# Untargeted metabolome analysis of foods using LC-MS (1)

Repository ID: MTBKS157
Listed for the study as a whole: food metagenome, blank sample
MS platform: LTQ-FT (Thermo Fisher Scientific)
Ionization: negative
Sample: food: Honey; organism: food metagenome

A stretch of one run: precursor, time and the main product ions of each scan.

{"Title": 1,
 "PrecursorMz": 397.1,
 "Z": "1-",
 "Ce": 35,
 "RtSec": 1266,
 "mz_array": [323.1,351.0,369.0],
 "intensity_array": [100,54,4]}

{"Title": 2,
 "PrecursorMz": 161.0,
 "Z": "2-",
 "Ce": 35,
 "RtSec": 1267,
 "mz_array": [56.9,71.0,82.9,84.9,99.0,100.9,112.9,117.0,131.1,143.0],
 "intensity_array": [7,5,6,5,77,32,9,10,5,100]}

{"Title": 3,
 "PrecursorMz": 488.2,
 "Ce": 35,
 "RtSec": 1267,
 "mz_array": [164.1,186.1,222.2,236.1,245.9,290.2,308.1,416.2,469.2,470.2],
 "intensity_array": [23,9,6,16,4,8,100,5,12,12]}

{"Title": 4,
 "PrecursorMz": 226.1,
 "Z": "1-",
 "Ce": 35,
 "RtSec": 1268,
 "mz_array": [127.9,179.0,179.9,182.9],
 "intensity_array": [5,25,100,4]}

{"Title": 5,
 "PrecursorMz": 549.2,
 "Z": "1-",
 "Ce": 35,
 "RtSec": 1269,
 "mz_array": [503.5,504.2],
 "intensity_array": [14,100]}

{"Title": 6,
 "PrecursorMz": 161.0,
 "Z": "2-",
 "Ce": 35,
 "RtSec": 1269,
 "mz_array": [57.1,85.1,88.9,98.9,100.9,113.0,117.0,131.0,143.0],
 "intensity_array": [5,5,8,83,53,38,14,23,100]}

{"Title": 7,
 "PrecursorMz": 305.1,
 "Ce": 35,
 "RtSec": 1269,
 "mz_array": [112.9,125.0,142.9,161.0,167.0,179.0,187.1,215.0,233.1,245.1,259.1,275.1,277.1,287.0],
 "intensity_array": [50,34,100,43,19,42,27,47,20,50,71,26,18,68]}

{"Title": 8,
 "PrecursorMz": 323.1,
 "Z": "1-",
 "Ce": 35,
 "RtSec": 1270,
 "mz_array": [101.0,113.0,119.0,125.0,142.9,161.0,179.0,203.0,221.1,233.2,275.1,277.1,293.2,305.2],
 "intensity_array": [20,37,8,9,25,100,16,11,20,87,6,11,5,52]}

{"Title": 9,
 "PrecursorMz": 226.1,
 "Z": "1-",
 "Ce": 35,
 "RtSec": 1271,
 "mz_array": [179.0,180.0],
 "intensity_array": [19,100]}

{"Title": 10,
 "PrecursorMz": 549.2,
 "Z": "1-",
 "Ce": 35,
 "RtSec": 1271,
 "mz_array": [503.3,504.3],
 "intensity_array": [7,100]}

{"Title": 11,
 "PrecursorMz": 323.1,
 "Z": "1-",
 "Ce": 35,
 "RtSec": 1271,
 "mz_array": [100.9,102.0,112.9,114.0,143.0,144.1,160.9,162.0,204.1,222.1,233.2,234.1,278.2,306.1],
 "intensity_array": [30,14,34,25,23,35,81,79,17,22,37,100,38,65]}

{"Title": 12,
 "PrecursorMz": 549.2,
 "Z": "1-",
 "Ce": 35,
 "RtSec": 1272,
 "mz_array": [503.2],
 "intensity_array": [100]}

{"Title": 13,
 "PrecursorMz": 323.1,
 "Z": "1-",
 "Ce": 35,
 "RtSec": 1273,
 "mz_array": [100.9,113.0,125.0,143.0,161.0,179.0,203.1,215.1,221.1,233.0,263.0,275.2,277.1,305.1],
 "intensity_array": [18,33,7,27,100,18,13,8,22,84,6,5,15,50]}

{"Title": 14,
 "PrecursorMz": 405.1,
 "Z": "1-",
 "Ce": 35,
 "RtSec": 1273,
 "mz_array": [180.9,223.2,225.1,279.1,281.2,285.1,313.2,315.1,321.1,343.2,359.0,361.2,375.4,387.3],
 "intensity_array": [12,18,63,41,11,27,12,40,15,25,100,59,12,42]}

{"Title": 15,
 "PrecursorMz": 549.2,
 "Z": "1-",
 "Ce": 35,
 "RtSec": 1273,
 "mz_array": [370.1,504.2],
 "intensity_array": [5,100]}

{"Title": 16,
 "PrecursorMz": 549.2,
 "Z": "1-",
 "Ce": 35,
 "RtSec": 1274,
 "mz_array": [503.2],
 "intensity_array": [100]}

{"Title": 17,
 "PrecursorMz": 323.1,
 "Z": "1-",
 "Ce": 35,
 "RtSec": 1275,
 "mz_array": [101.0,113.0,119.0,125.0,142.9,160.9,179.0,203.1,215.0,221.0,233.1,251.0,277.1,305.1],
 "intensity_array": [18,34,6,9,27,100,19,14,6,19,80,5,10,45]}

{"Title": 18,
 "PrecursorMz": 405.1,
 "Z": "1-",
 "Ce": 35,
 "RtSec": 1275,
 "mz_array": [178.9,224.0,225.0,243.1,276.6,279.1,297.3,315.2,325.7,359.1,361.3,375.1,385.1,386.9],
 "intensity_array": [28,13,28,27,15,20,11,67,12,100,29,21,39,39]}

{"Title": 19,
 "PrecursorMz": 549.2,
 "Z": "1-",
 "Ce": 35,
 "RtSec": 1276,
 "mz_array": [503.2],
 "intensity_array": [100]}

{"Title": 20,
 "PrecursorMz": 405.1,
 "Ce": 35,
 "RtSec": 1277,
 "mz_array": [181.0,221.2,224.8,243.0,254.9,259.3,313.2,339.3,344.9,358.9,361.2,369.1,385.0,387.0],
 "intensity_array": [29,11,23,35,32,17,14,14,29,100,22,17,11,28]}

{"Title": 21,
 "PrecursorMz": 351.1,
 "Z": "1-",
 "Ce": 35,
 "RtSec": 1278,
 "mz_array": [305.0,323.2],
 "intensity_array": [100,5]}

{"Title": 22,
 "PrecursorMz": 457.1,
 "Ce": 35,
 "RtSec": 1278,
 "mz_array": [143.0,161.0,179.0,221.0,262.9,277.1,280.9,322.9,341.0,366.3,396.9,411.2,413.1,439.2],
 "intensity_array": [15,70,95,14,22,23,17,13,100,11,17,31,18,11]}

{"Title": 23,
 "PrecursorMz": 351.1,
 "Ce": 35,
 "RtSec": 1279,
 "mz_array": [178.9,305.1,323.2],
 "intensity_array": [5,100,6]}

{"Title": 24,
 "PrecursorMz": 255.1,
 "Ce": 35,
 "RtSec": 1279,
 "mz_array": [75.0,161.1,179.0],
 "intensity_array": [14,4,100]}

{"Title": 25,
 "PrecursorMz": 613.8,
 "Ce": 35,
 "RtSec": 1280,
 "mz_array": [176.8,227.1,273.1,308.2,436.0,484.2,498.2,499.1,523.3,567.4,569.2,583.3,591.1,595.3],
 "intensity_array": [24,32,27,33,31,26,33,100,41,33,37,30,32,64]}

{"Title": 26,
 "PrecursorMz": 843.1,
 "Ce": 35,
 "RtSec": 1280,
 "mz_array": [339.2,472.2,523.2,608.2,663.6,716.9,733.9,739.4,746.4,767.2,799.3,806.9,824.2,825.2],
 "intensity_array": [40,26,19,16,43,80,30,14,82,41,28,50,64,100]}

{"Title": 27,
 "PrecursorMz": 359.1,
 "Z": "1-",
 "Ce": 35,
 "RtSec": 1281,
 "mz_array": [161.0,178.9,197.1,199.0,222.7,262.9,269.1,313.2,315.2,316.3,317.0,322.5,323.3,341.2],
 "intensity_array": [7,100,9,8,11,10,11,51,38,9,16,17,70,20]}

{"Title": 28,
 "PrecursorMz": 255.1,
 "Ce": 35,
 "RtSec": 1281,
 "mz_array": [74.9,179.0,211.1],
 "intensity_array": [22,100,4]}

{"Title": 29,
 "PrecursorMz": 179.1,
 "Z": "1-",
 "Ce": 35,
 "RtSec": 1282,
 "mz_array": [88.5,89.5,93.2,101.9,107.8,118.9,120.0,132.0,135.9,137.0,138.0,149.9,162.0,162.9],
 "intensity_array": [25,25,25,38,38,30,27,33,94,27,51,23,100,43]}

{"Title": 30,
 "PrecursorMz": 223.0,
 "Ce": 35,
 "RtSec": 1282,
 "mz_array": [136.1,151.1,177.0,203.0],
 "intensity_array": [5,15,100,31]}

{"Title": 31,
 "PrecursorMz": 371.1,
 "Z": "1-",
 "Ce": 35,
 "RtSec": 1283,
 "mz_array": [323.2,324.2,325.2],
 "intensity_array": [13,13,100]}

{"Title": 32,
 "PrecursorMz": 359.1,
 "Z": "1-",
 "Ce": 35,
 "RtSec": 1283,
 "mz_array": [119.0,161.2,179.0,227.0,262.0,271.2,272.3,311.2,312.0,313.2,315.3,323.1,331.2,341.3],
 "intensity_array": [13,14,100,9,19,11,10,11,10,16,32,39,17,23]}

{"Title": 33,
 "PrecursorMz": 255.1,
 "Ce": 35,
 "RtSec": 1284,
 "mz_array": [74.9,161.1,179.0,211.0],
 "intensity_array": [16,5,100,4]}

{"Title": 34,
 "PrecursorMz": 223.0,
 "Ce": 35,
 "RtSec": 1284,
 "mz_array": [71.2,110.0,120.7,151.1,162.9,165.0,177.0,193.3,202.9],
 "intensity_array": [15,10,5,30,52,28,100,19,23]}

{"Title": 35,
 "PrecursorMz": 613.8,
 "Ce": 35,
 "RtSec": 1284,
 "mz_array": [243.3,316.3,340.2,377.2,434.5,452.5,459.1,482.8,503.3,524.5,534.4,553.5,567.1,578.6],
 "intensity_array": [18,28,19,38,18,32,39,24,36,100,24,12,58,18]}

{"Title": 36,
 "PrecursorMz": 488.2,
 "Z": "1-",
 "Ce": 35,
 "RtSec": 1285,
 "mz_array": [164.0,186.1,222.2,236.1,248.1,290.2,308.1,323.2,469.3,470.2],
 "intensity_array": [32,12,6,22,9,9,100,4,6,16]}

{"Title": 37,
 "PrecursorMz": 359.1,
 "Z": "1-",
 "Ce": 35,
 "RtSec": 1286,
 "mz_array": [135.1,143.4,151.3,154.9,177.9,179.0,197.1,219.2,223.0,299.1,313.1,315.0,323.2,341.2],
 "intensity_array": [11,9,9,7,9,100,9,9,9,14,45,22,42,54]}

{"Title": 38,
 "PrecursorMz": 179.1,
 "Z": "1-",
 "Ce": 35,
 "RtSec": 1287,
 "mz_array": [89.1,90.1,106.0,109.1,114.0,117.0,119.0,119.8,132.3,143.7,151.4,152.2,162.0,163.0],
 "intensity_array": [6,25,8,4,41,11,9,4,10,35,11,6,100,25]}

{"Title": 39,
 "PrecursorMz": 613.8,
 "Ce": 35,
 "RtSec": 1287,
 "mz_array": [310.1,353.3,431.3,432.8,455.1,483.3,494.4,523.7,525.3,545.2,569.3,576.4,595.3,596.3],
 "intensity_array": [27,26,29,19,27,18,54,22,27,31,29,15,49,100]}

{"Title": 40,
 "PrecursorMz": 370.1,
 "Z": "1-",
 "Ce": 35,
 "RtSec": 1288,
 "mz_array": [323.2,324.1],
 "intensity_array": [21,100]}

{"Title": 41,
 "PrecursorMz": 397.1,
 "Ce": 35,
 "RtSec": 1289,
 "mz_array": [323.2,351.1],
 "intensity_array": [100,44]}

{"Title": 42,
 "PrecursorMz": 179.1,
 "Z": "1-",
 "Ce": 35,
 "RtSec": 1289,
 "mz_array": [70.8,88.9,89.9,106.8,114.0,116.1,119.0,131.9,136.0,143.9,151.3,152.3,162.0,163.0],
 "intensity_array": [10,55,14,56,9,16,43,19,22,80,20,93,65,100]}

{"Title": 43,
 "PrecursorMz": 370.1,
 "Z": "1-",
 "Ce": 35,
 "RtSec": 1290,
 "mz_array": [323.2,324.1],
 "intensity_array": [26,100]}

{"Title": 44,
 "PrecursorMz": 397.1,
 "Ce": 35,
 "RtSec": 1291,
 "mz_array": [323.1,351.1,369.3],
 "intensity_array": [100,49,4]}

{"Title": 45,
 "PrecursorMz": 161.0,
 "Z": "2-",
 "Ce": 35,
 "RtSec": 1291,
 "mz_array": [59.0,71.1,72.9,84.9,88.8,97.0,98.9,101.0,113.0,115.2,117.0,130.9,133.0,143.1],
 "intensity_array": [8,10,12,12,10,6,34,50,100,4,12,44,16,44]}

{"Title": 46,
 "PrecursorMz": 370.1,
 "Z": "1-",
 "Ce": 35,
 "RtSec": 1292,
 "mz_array": [323.2,324.2],
 "intensity_array": [24,100]}

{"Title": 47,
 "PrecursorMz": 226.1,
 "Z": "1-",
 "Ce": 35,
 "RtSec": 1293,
 "mz_array": [178.9,180.0,182.2,196.0],
 "intensity_array": [27,100,6,5]}

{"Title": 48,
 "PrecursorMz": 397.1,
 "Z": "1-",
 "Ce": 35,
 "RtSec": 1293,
 "mz_array": [235.2,323.1,351.0,369.0],
 "intensity_array": [4,100,59,7]}

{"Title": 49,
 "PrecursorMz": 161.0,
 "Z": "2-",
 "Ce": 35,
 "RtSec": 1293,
 "mz_array": [73.0,74.9,82.9,84.8,89.0,97.0,99.0,100.9,112.9,114.9,124.9,130.9,133.0,143.0],
 "intensity_array": [16,5,24,6,23,11,13,43,100,7,7,46,6,44]}

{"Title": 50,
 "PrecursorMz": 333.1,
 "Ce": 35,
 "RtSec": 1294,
 "mz_array": [287.0],
 "intensity_array": [100]}

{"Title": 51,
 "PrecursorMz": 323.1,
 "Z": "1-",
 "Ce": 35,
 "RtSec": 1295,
 "mz_array": [100.9,112.9,131.0,142.9,160.9,179.1,203.0,221.1,233.1,235.0,263.1,275.0,277.1,305.1],
 "intensity_array": [19,35,9,32,100,22,13,20,82,8,7,9,11,50]}

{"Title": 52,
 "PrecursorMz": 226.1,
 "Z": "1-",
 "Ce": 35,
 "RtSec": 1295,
 "mz_array": [179.0,180.0,182.0],
 "intensity_array": [18,100,5]}

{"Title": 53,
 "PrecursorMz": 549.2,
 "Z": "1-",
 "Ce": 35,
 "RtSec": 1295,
 "mz_array": [370.2,504.2],
 "intensity_array": [5,100]}

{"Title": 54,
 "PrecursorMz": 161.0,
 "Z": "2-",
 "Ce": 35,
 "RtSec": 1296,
 "mz_array": [58.9,70.9,72.9,82.9,85.0,88.9,96.6,98.8,100.9,112.9,117.0,131.0,133.1,142.9],
 "intensity_array": [17,19,15,30,11,14,13,32,12,50,19,58,23,100]}

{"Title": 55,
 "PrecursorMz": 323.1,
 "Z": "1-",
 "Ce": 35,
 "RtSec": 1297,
 "mz_array": [101.0,112.9,118.9,125.1,131.0,142.9,161.0,179.0,203.1,221.1,233.1,275.1,277.1,305.2],
 "intensity_array": [15,33,8,8,7,31,100,20,14,22,74,7,11,46]}

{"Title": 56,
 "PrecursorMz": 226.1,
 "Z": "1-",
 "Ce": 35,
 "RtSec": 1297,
 "mz_array": [179.1,180.0,182.2,208.0],
 "intensity_array": [44,100,11,5]}

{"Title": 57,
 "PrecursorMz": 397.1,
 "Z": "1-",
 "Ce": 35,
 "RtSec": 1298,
 "mz_array": [219.1,233.4,236.7,245.2,273.1,308.9,323.2,324.1,325.2,343.3,353.2,355.3,363.2,381.2],
 "intensity_array": [5,5,5,6,11,16,93,6,22,7,100,6,7,28]}

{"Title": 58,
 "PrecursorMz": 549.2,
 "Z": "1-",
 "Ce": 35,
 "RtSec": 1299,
 "mz_array": [503.3],
 "intensity_array": [100]}

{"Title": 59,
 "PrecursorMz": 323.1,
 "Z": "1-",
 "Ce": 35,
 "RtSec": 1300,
 "mz_array": [101.0,113.0,143.0,161.0,179.0,203.0,221.1,233.1,235.1,263.1,275.0,277.1,293.1,305.1],
 "intensity_array": [15,37,29,100,17,10,18,86,6,9,8,16,6,47]}

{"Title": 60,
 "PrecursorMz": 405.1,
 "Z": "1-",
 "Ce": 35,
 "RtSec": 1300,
 "mz_array": [223.0,225.0,243.1,278.4,279.1,309.1,311.1,343.2,345.1,359.3,361.1,377.3,385.3,387.3],
 "intensity_array": [14,58,12,17,22,12,34,13,17,100,40,35,11,44]}

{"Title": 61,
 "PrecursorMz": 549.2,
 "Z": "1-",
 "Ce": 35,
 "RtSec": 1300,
 "mz_array": [503.3,504.3],
 "intensity_array": [6,100]}

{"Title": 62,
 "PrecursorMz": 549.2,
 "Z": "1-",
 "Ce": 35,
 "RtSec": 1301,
 "mz_array": [503.2],
 "intensity_array": [100]}

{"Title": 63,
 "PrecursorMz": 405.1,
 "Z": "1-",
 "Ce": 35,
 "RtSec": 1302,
 "mz_array": [219.2,225.1,235.1,243.0,259.1,315.2,341.3,359.3,361.1,369.2,374.9,385.3,386.2,387.2],
 "intensity_array": [38,55,18,13,15,53,26,100,20,19,29,85,13,45]}

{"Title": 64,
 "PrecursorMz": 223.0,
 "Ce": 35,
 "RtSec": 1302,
 "mz_array": [133.2,151.0,162.1,162.9,165.0,166.8,175.2,177.0,179.1,193.0,194.0,194.8,203.1,205.0],
 "intensity_array": [17,79,20,21,17,14,34,100,15,11,20,11,67,39]}

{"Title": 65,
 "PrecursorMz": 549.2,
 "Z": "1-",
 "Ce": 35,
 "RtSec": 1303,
 "mz_array": [503.2],
 "intensity_array": [100]}

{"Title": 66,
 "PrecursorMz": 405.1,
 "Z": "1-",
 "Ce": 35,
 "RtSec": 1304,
 "mz_array": [223.1,225.0,242.4,243.1,272.6,290.9,313.3,315.1,345.1,347.2,359.1,361.0,375.2,386.8],
 "intensity_array": [10,18,11,19,13,23,10,48,13,13,100,34,9,25]}

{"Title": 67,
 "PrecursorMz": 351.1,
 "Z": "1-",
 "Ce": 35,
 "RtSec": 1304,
 "mz_array": [179.0,305.1,323.2],
 "intensity_array": [6,100,5]}

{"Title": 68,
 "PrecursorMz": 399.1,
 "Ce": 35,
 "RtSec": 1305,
 "mz_array": [219.1,221.2,243.1,279.2,297.1,309.1,323.2,325.2,351.1,353.1,354.1,355.2,363.4,380.6],
 "intensity_array": [27,9,7,10,7,35,93,51,9,100,7,9,7,7]}

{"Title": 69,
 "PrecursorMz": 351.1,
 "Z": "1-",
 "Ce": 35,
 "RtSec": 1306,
 "mz_array": [305.1,323.2],
 "intensity_array": [100,6]}

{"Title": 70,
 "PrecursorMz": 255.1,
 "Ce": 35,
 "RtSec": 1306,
 "mz_array": [74.9,160.9,179.0],
 "intensity_array": [21,5,100]}

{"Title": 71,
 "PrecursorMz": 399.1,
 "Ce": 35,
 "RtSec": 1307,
 "mz_array": [219.0,263.0,275.1,279.2,284.5,309.2,323.2,325.0,336.3,350.8,353.2,355.2,363.1,381.0],
 "intensity_array": [16,6,5,8,6,21,100,11,9,12,82,11,7,22]}

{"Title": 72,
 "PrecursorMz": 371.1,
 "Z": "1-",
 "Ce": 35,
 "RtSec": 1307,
 "mz_array": [323.1,324.1,325.1],
 "intensity_array": [13,11,100]}

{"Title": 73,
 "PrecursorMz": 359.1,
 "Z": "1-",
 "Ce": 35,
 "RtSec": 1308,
 "mz_array": [179.0,197.2,215.1,223.0,269.1,272.2,298.0,313.0,315.1,316.1,323.3,329.4,331.1,341.2],
 "intensity_array": [100,12,8,6,8,8,14,36,34,7,22,7,24,25]}

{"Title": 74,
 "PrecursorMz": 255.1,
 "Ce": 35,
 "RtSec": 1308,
 "mz_array": [74.9,161.0,179.0],
 "intensity_array": [17,5,100]}

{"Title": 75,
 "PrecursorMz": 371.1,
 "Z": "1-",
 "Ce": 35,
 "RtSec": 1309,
 "mz_array": [323.1,324.4,325.2],
 "intensity_array": [19,14,100]}

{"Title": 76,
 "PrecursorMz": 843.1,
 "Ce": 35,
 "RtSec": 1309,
 "mz_array": [341.2,500.8,506.2,670.5,692.2,737.2,762.6,777.5,812.8,825.1],
 "intensity_array": [8,16,10,34,100,51,35,50,13,30]}

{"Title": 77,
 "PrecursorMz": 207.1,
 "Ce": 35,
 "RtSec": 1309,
 "mz_array": [129.0,163.1,178.7,189.2,192.1],
 "intensity_array": [35,63,39,100,43]}

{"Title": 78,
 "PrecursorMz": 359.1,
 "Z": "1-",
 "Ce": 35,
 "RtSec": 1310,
 "mz_array": [161.0,179.0,223.0,253.3,269.0,273.0,281.0,287.4,299.2,313.2,315.1,323.2,341.2,341.9],
 "intensity_array": [15,100,10,7,9,9,7,8,11,18,31,13,33,10]}

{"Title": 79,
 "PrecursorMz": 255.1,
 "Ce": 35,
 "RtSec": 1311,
 "mz_array": [74.9,160.9,179.0],
 "intensity_array": [24,4,100]}

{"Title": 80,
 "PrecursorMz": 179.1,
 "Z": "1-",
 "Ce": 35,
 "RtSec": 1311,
 "mz_array": [59.8,87.1,88.9,93.0,101.7,107.9,114.0,119.7,131.8,135.9,138.2,144.0,162.1,163.0],
 "intensity_array": [11,9,23,8,7,9,19,14,19,5,20,55,39,100]}

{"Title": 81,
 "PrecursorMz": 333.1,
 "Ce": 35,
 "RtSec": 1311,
 "mz_array": [287.0],
 "intensity_array": [100]}

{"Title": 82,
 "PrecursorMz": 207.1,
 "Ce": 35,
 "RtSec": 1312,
 "mz_array": [75.1,101.0,127.0,129.2,135.0,177.0,178.9],
 "intensity_array": [24,9,16,21,100,38,8]}

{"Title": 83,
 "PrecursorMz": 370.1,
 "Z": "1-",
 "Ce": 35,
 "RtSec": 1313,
 "mz_array": [323.3,324.2],
 "intensity_array": [17,100]}

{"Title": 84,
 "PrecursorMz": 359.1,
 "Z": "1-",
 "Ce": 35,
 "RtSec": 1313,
 "mz_array": [161.0,169.0,179.0,209.2,223.1,239.1,245.3,269.2,287.2,313.3,315.0,323.0,329.4,341.2],
 "intensity_array": [20,10,100,10,21,10,16,25,23,20,11,44,35,67]}

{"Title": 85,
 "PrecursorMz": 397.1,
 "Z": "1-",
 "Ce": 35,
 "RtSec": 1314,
 "mz_array": [323.2,351.1,369.2],
 "intensity_array": [100,49,4]}

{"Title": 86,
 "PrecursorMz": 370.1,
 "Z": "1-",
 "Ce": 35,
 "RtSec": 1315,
 "mz_array": [323.2,324.1],
 "intensity_array": [32,100]}

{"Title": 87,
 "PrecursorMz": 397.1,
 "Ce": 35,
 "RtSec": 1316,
 "mz_array": [323.2,350.4,351.1,369.2],
 "intensity_array": [100,5,50,7]}

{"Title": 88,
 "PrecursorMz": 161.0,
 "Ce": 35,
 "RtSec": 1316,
 "mz_array": [59.0,73.0,82.9,85.1,87.0,89.0,99.1,101.0,113.0,115.1,117.1,131.0,143.0,161.1],
 "intensity_array": [33,12,26,10,14,10,6,36,100,12,6,44,43,13]}

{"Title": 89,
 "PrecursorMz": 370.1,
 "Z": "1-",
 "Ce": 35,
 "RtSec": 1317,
 "mz_array": [323.2,324.2],
 "intensity_array": [25,100]}

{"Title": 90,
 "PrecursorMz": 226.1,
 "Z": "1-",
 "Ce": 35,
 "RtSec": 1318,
 "mz_array": [178.9,179.9],
 "intensity_array": [19,100]}

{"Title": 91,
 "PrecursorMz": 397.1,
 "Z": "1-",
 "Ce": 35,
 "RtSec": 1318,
 "mz_array": [323.2,351.1],
 "intensity_array": [100,42]}
